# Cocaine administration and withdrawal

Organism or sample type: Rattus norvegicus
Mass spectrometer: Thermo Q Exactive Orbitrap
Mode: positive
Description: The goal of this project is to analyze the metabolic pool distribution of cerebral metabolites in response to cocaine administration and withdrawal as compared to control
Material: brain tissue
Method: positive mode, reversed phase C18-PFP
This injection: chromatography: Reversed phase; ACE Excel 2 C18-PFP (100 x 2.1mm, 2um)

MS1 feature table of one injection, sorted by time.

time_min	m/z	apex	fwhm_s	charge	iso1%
0.94	247.2	4.0e4	2	-	-
0.94	179.0	6.7e4	4	-	-
0.95	304.9	6.2e4	2	-	-
0.95	298.0	5.6e4	2	-	-
0.95	215.9	4.2e4	3	-	-
0.96	360.6	9.3e4	2	-	-
0.96	487.0	1.1e5	2	1	16
0.96	178.0	8.3e4	3	-	-
0.97	319.0	3.5e4	2	-	-
0.98	265.1	4.2e4	2	-	-
0.98	212.1	2.9e4	3	-	-
0.99	157.2	4.4e4	3	-	-
0.99	242.7	3.9e4	2	-	-
0.99	425.0	3.2e4	2	1	30
0.99	238.0	3.1e4	3	-	-
0.99	173.1	3.0e4	5	-	-
1.00	286.0	5.9e4	5	-	-
1.00	946.1	4.2e4	2	1	50
1.01	148.1	6.7e4	3	-	-
1.01	205.1	6.1e4	7	-	-
1.01	926.7	4.5e4	6	-	-
1.02	225.0	8.0e4	2	-	-
1.02	224.2	3.1e4	5	-	-
1.02	882.1	3.1e4	5	1	43
1.03	435.3	3.6e4	2	-	-
1.03	567.6	3.8e4	2	1	40
1.03	103.2	3.7e4	8	-	-
1.03	647.0	2.7e4	2	-	-
1.04	828.2	1.2e5	4	-	-
1.04	845.2	5.6e4	4	-	-
1.05	454.2	4.4e4	2	1	26
1.05	810.8	4.1e4	3	1	31
1.05	184.0	4.5e4	3	-	-
1.05	242.1	3.7e4	2	-	-
1.05	227.4	3.6e4	3	-	-
1.06	336.0	5.7e4	2	-	-
1.07	338.8	1.1e5	2	1	12
1.07	203.2	8.7e4	2	-	-
1.07	168.2	6.1e4	5	-	-
1.07	261.8	5.4e4	4	-	-
1.07	117.2	5.1e4	4	-	-
1.07	99.2	3.0e4	7	-	-
1.07	279.2	2.9e4	2	-	-
1.07	282.9	2.9e4	2	-	-
1.07	230.0	2.9e4	2	-	-
1.07	192.1	5.6e4	7	-	-
1.07	292.2	3.3e4	2	-	-
1.07	277.0	2.7e4	2	-	-
1.08	108.3	1.1e5	3	-	-
1.08	186.1	1.1e5	4	-	-
1.08	260.9	7.3e4	3	-	-
1.08	353.8	5.3e4	3	1	20
1.08	996.4	4.6e4	1	1	64
1.08	521.5	4.5e4	2	1	26
1.08	843.4	3.5e4	1	1	78
1.08	352.1	3.4e4	2	-	-
1.08	503.1	3.3e4	2	-	-
1.08	371.1	3.2e4	3	-	-
1.08	178.2	3.0e4	2	-	-
1.08	274.8	2.7e4	2	-	-
1.09	176.1	1.1e5	1	-	-
1.09	352.9	9.8e4	1	-	-
1.09	201.0	3.0e4	4	-	-
1.09	924.5	4.8e4	2	-	-
1.09	981.2	4.0e4	3	-	-
1.09	932.5	3.6e4	2	-	-
1.10	656.6	1.1e5	2	-	-
1.10	487.8	7.7e4	3	-	-
1.10	916.5	5.2e4	1	-	-
1.10	320.6	3.7e4	2	-	-
1.10	980.6	2.8e4	3	-	-
1.10	655.7	1.1e5	2	-	-
1.10	992.4	1.1e5	2	-	-
1.10	107.2	6.4e4	2	-	-
1.10	136.2	4.7e4	2	-	-
1.10	823.8	4.5e4	2	1	67
1.10	994.5	3.1e4	3	-	-
1.10	999.7	2.7e4	1	-	-
1.11	988.5	5.1e4	1	1	97
1.11	908.9	4.3e4	2	-	-
1.11	304.1	4.1e4	2	-	-
1.11	983.9	4.0e4	2	-	-
1.11	822.9	3.7e4	2	-	-
1.11	213.1	3.6e4	3	-	-
1.12	198.1	1.1e5	2	-	-
1.12	653.3	9.1e4	2	1	20
1.12	300.1	7.8e4	2	-	-
1.12	971.9	3.5e4	2	1	85
1.12	209.9	3.4e4	10	-	-
1.12	968.5	3.1e4	1	1	31
1.12	133.2	2.9e4	8	-	-
1.12	485.8	3.1e4	2	1	14
1.12	179.2	2.7e4	6	-	-
1.13	296.9	1.0e5	2	-	-
1.13	285.8	8.2e4	2	-	-
1.13	333.8	5.1e4	3	-	-
1.13	332.9	4.4e4	2	-	-
1.13	289.0	4.0e4	3	1	31
1.13	468.8	3.0e4	1	-	-
1.13	305.0	2.7e4	3	-	-
1.13	415.8	1.0e5	2	-	-
1.13	250.1	1.0e5	2	1	29
1.13	261.2	7.7e4	2	-	-
1.13	497.5	6.3e4	3	-	-
1.13	258.1	6.0e4	2	1	28
1.13	454.1	5.7e4	2	1	30
1.13	284.6	5.3e4	3	-	-
1.13	215.2	5.2e4	2	-	-
1.13	990.2	3.1e4	6	-	-
1.13	472.6	2.6e4	2	-	-
1.14	113.3	8.1e4	2	-	-
1.14	262.1	5.5e4	2	1	29
1.14	162.2	4.0e4	9	-	-
1.14	189.2	2.9e4	2	-	-
1.15	349.8	6.5e4	4	1	24
1.16	194.8	1.1e5	3	-	-
1.16	88.2	4.2e4	5	-	-
1.17	209.1	2.7e4	9	-	-
1.18	224.1	6.4e4	9	-	-
1.19	80.3	8.3e4	5	-	-
1.19	127.2	4.5e4	19	-	-
1.20	228.1	2.7e4	3	-	-
1.21	286.3	5.6e4	2	-	-
1.22	238.1	3.3e4	3	-	-
1.22	324.0	4.7e4	3	-	-
1.22	211.1	3.3e4	8	-	-
1.22	372.1	2.7e4	3	-	-
1.23	747.5	1.1e5	3	1	75
1.23	648.8	7.2e4	3	1	31
1.23	675.2	6.1e4	2	-	-
1.23	730.2	5.7e4	3	-	-
1.23	258.1	4.4e4	3	-	-
1.23	144.2	4.2e4	5	-	-
1.23	811.3	4.0e4	3	1	29
1.23	658.5	3.3e4	3	-	-
1.23	349.2	3.0e4	2	-	-
1.23	675.8	2.8e4	3	-	-
1.24	666.3	6.2e4	2	-	-
1.24	738.2	5.0e4	2	-	-
1.24	730.7	3.1e4	3	-	-
1.24	684.4	2.8e4	2	1	58
1.24	758.4	2.7e4	2	-	-
1.25	829.2	8.8e4	2	-	-
1.25	756.2	6.5e4	3	1	31
1.25	837.1	5.2e4	2	1	35
1.25	824.0	4.8e4	3	-	-
1.25	208.1	3.6e4	3	-	-
1.25	823.5	8.8e4	2	1	38
1.25	904.5	8.6e4	3	-	-
1.25	815.1	7.8e4	2	1	58
1.25	909.6	5.6e4	4	-	-
1.25	973.7	3.1e4	3	1	47
1.25	892.5	3.1e4	4	1	41
1.26	820.7	1.2e5	3	-	-
1.26	819.9	1.1e5	3	-	-
1.26	304.2	9.2e4	2	-	-
1.26	890.9	6.6e4	2	1	45
1.26	360.2	4.5e4	2	-	-
1.26	184.2	3.7e4	10	-	-
1.26	966.1	3.0e4	2	1	91
1.27	901.0	1.1e5	2	-	-
1.27	896.2	8.0e4	3	1	29
1.27	269.2	6.8e4	2	-	-
1.27	126.1	2.9e4	27	-	-
1.28	478.2	5.4e4	2	1	24
1.28	985.5	5.4e4	2	-	-
1.28	910.2	3.0e4	4	1	35
1.28	330.9	8.9e4	2	-	-
1.28	981.9	8.2e4	3	1	74
1.28	177.1	7.1e4	2	1	20
1.28	990.7	4.9e4	2	1	36
1.28	172.2	3.7e4	3	-	-
1.29	376.1	6.7e4	2	1	21
1.29	240.4	5.7e4	4	-	-
1.29	353.1	5.5e4	2	-	-
1.29	330.0	4.6e4	5	-	-
1.29	253.1	4.0e4	3	-	-
1.29	200.1	3.6e4	3	-	-
1.29	442.1	3.3e4	3	1	31
1.29	476.4	2.9e4	3	-	-
1.29	148.1	9.5e4	2	-	-
1.29	387.1	9.4e4	2	1	28
1.29	146.3	5.6e4	5	-	-
1.29	298.1	2.8e4	2	-	-
1.30	161.3	5.3e4	3	-	-
1.30	290.1	3.7e4	2	-	-
1.30	325.1	3.4e4	2	-	-
1.30	342.0	2.9e4	2	-	-
1.31	213.1	5.9e4	7	-	-
1.31	157.2	4.8e4	3	-	-
1.32	315.1	6.1e4	3	-	-
1.32	193.1	4.9e4	3	-	-
1.32	189.2	3.5e4	5	-	-
1.32	382.4	2.7e4	1	-	-
1.32	96.0	9.3e4	8	-	-
1.32	370.9	8.5e4	2	1	37
1.32	385.1	4.1e4	2	-	-
1.32	753.6	3.6e4	2	-	-
1.32	83.0	3.1e4	8	-	-
1.33	375.1	9.7e4	2	-	-
